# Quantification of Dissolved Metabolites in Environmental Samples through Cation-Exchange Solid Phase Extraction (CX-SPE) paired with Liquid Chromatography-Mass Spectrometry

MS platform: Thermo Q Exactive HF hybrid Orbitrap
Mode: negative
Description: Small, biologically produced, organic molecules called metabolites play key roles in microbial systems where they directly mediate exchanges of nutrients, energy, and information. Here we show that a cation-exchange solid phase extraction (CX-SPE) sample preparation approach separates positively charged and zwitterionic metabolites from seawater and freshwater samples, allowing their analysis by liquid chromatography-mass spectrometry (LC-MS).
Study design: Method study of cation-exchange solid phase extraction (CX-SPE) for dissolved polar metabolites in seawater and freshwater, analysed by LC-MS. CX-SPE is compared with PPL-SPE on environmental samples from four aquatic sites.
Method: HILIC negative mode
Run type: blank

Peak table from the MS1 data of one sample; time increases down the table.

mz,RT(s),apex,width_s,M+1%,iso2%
109.051,122,1.4e5,13,-,-
228.089,122,1.3e5,17,-,-
146.046,122,1.2e5,9,-,-
187.073,122,1.2e5,6,-,-
155.035,122,1.2e5,10,-,-
164.082,122,1.1e5,22,-,-
152.046,122,1.1e5,13,-,-
142.040,122,1.1e5,23,-,-
211.073,122,1.1e5,11,-,-
147.030,122,1.0e5,18,-,-
227.105,122,9.8e4,10,-,-
120.019,122,9.7e4,12,-,-
196.062,122,9.7e4,11,-,-
199.073,122,9.7e4,20,-,-
122.071,122,9.5e4,26,-,-
224.093,122,9.5e4,39,-,-
176.082,122,9.4e4,25,-,-
95.060,122,9.3e4,15,-,-
258.044,122,9.3e4,6,-,-
149.083,122,8.4e4,20,-,-
179.057,122,8.3e4,18,-,-
150.049,122,8.1e4,9,-,-
119.035,122,7.4e4,13,-,-
201.089,122,7.3e4,18,-,-
178.062,122,7.2e4,11,-,-
243.100,122,7.1e4,22,-,-
176.094,122,7.0e4,13,-,-
205.073,122,6.9e4,17,-,-
125.071,122,6.4e4,16,-,-
255.100,122,5.6e4,11,-,-
164.065,122,5.3e4,22,-,-
229.085,122,5.2e4,22,-,-
241.085,122,5.1e4,25,-,-
239.113,122,4.9e4,178,-,-
181.025,122,4.6e4,5,-,-
179.093,122,4.1e4,11,-,-
215.997,123,2.8e5,6,-,-
239.002,123,2.7e5,6,-,-
182.012,123,2.7e5,5,-,-
193.017,123,1.5e5,6,-,-
112.039,123,1.1e5,8,-,-
172.991,123,1.1e5,6,-,-
127.050,123,8.9e4,63,-,-
169.066,123,7.3e4,5,-,-
229.018,123,6.9e4,8,-,-
217.017,123,6.0e4,6,-,-
257.240,123,4.9e4,8,-,-
147.044,123,4.1e4,6,-,-
258.922,123,3.8e4,7,-,-
328.156,123,3.8e4,5,-,-
226.010,124,2.2e5,6,-,-
186.113,124,1.4e5,8,-,-
214.145,124,1.2e5,6,-,-
133.065,124,1.1e5,16,-,-
181.017,124,1.0e5,6,-,-
182.020,124,5.8e4,4,-,-
225.077,124,5.2e4,26,-,-
173.957,124,3.6e4,8,-,-
185.154,124,3.6e4,8,-,-
131.070,125,1.6e5,8,-,-
150.030,125,7.6e4,14,-,-
165.963,125,6.0e4,4,-,-
158.035,125,4.5e4,18,-,-
176.046,125,3.9e4,10,-,-
150.001,126,1.1e5,8,-,-
185.990,127,1.9e5,5,-,-
163.039,127,1.5e5,7,-,-
396.080,127,8.4e4,6,-,-
269.970,127,8.3e4,7,-,-
135.091,127,8.2e4,9,-,-
196.007,127,8.1e4,5,-,-
168.102,127,7.8e4,5,-,-
358.957,127,7.2e4,4,-,-
165.041,127,6.6e4,11,-,-
281.249,127,6.5e4,28,-,-
140.046,127,6.4e4,16,-,-
215.010,127,5.8e4,81,-,-
386.183,127,5.4e4,11,-,-
271.192,127,4.4e4,8,-,-
139.062,127,4.0e4,8,-,-
124.059,127,3.9e4,9,-,-
93.008,128,2.7e5,19,-,-
76.987,128,2.7e5,4,-,-
144.056,128,2.6e5,16,-,-
69.008,128,2.5e5,9,-,-
119.060,128,1.6e5,11,-,-
84.019,128,1.6e5,4,-,-
110.024,128,1.4e5,19,-,-
96.008,128,1.3e5,45,-,-
167.053,128,1.3e5,9,-,-
188.057,128,1.1e5,8,-,-
115.029,128,9.6e4,23,-,-
164.035,128,9.1e4,11,-,-
117.019,128,7.2e4,11,-,-
200.057,128,7.1e4,48,-,-
152.071,128,7.0e4,35,-,-
134.054,128,5.1e4,5,-,-
161.060,128,4.2e4,11,-,-
226.073,128,4.1e4,13,-,-
96.044,128,4.0e4,9,-,-
164.057,128,3.8e4,11,-,-
242.104,128,3.7e4,14,-,-
129.045,128,3.6e4,6,-,-
213.023,129,2.6e5,6,-,-
61.027,129,1.0e5,7,-,-
196.025,129,7.6e4,15,-,-
147.019,129,5.5e4,89,-,-
149.024,130,2.4e5,8,-,-
136.016,130,1.3e5,6,-,-
100.960,130,7.6e4,5,-,-
151.092,131,1.3e5,7,-,-
159.044,131,7.5e4,6,-,-
174.970,131,6.1e4,8,-,-
144.045,132,5.5e4,9,-,-
229.051,132,5.0e4,5,-,-
131.061,132,4.8e4,9,-,-
205.051,132,4.7e4,16,-,-
220.062,133,4.0e4,6,-,-
74.990,134,1.5e5,5,-,-
153.981,134,1.4e5,8,-,-
180.103,134,4.2e4,7,-,-
137.035,135,2.4e5,6,-,-
256.029,135,1.6e5,6,-,-
166.080,135,1.6e5,4,-,-
139.092,135,1.4e5,5,-,-
201.113,135,8.1e4,18,-,-
181.025,135,4.8e4,4,-,-
122.054,135,3.6e4,8,-,-
127.039,136,2.6e5,5,-,-
241.145,136,2.6e5,4,-,-
119.049,136,2.3e5,5,-,-
131.070,136,2.2e5,6,-,-
113.023,136,1.9e5,4,-,-
189.019,136,1.8e5,4,-,-
168.030,136,1.8e5,6,-,-
151.006,136,1.6e5,9,-,-
192.066,136,1.6e5,4,-,-
123.044,136,1.4e5,6,-,-
185.045,136,1.3e5,7,-,-
127.075,136,1.2e5,11,-,-
141.055,136,1.1e5,6,-,-
136.039,136,1.1e5,8,-,-
125.060,136,1.1e5,5,-,-
211.097,136,9.9e4,7,-,-
171.029,136,9.4e4,4,-,-
392.110,136,8.5e4,4,-,-
153.031,136,8.4e4,4,-,-
215.093,136,8.4e4,8,-,-
97.065,136,7.9e4,7,-,-
83.049,136,7.9e4,6,-,-
233.103,136,7.8e4,4,-,-
108.044,136,6.6e4,26,-,-
179.071,136,6.4e4,5,-,-
120.045,136,6.2e4,8,-,-
217.108,136,5.5e4,15,-,-
172.097,136,5.5e4,5,-,-
116.071,136,5.2e4,8,-,-
250.145,136,4.7e4,9,-,-
180.030,136,4.5e4,4,-,-
83.013,136,4.5e4,7,-,-
181.062,136,4.1e4,7,-,-
156.996,137,2.8e5,14,-,-
119.024,137,1.5e5,7,-,-
313.176,137,1.4e5,5,-,-
170.082,137,1.4e5,5,-,-
140.071,137,9.9e4,37,-,-
188.035,137,9.8e4,5,-,-
243.088,137,6.3e4,11,-,-
155.107,137,4.6e4,7,-,-
196.098,137,4.5e4,8,-,-
239.093,137,4.2e4,8,-,-
61.998,137,9.2e4,122,-,-
328.156,137,4.9e4,58,-,-
300.980,137,4.1e4,17,-,-
227.129,138,1.6e5,7,-,-
167.053,138,1.6e5,9,-,-
61.115,138,1.5e5,19,-,-
143.034,138,1.4e5,22,-,-
156.066,138,8.9e4,20,-,-
212.877,138,6.4e4,44,-,-
96.969,138,5.4e4,37,-,-
178.054,138,5.2e4,23,-,-
101.035,138,5.1e4,52,-,-
99.008,138,3.9e4,19,-,-
140.046,139,6.8e4,7,-,-
118.050,139,3.9e4,15,-,-
207.050,139,3.6e4,8,-,-
61.027,140,7.5e4,31,-,-
167.997,141,2.9e5,19,-,-
194.906,141,9.2e4,27,-,-
183.004,141,5.0e4,36,-,-
114.935,142,1.9e5,9,-,-
420.170,142,7.9e4,31,-,-
119.034,142,7.3e4,45,-,-
184.109,142,6.6e4,38,-,-
227.185,142,6.5e4,19,-,-
503.208,142,4.0e4,17,-,-
131.043,142,3.9e4,9,-,-
61.017,144,7.4e4,7,-,-
166.957,144,6.6e4,39,-,-
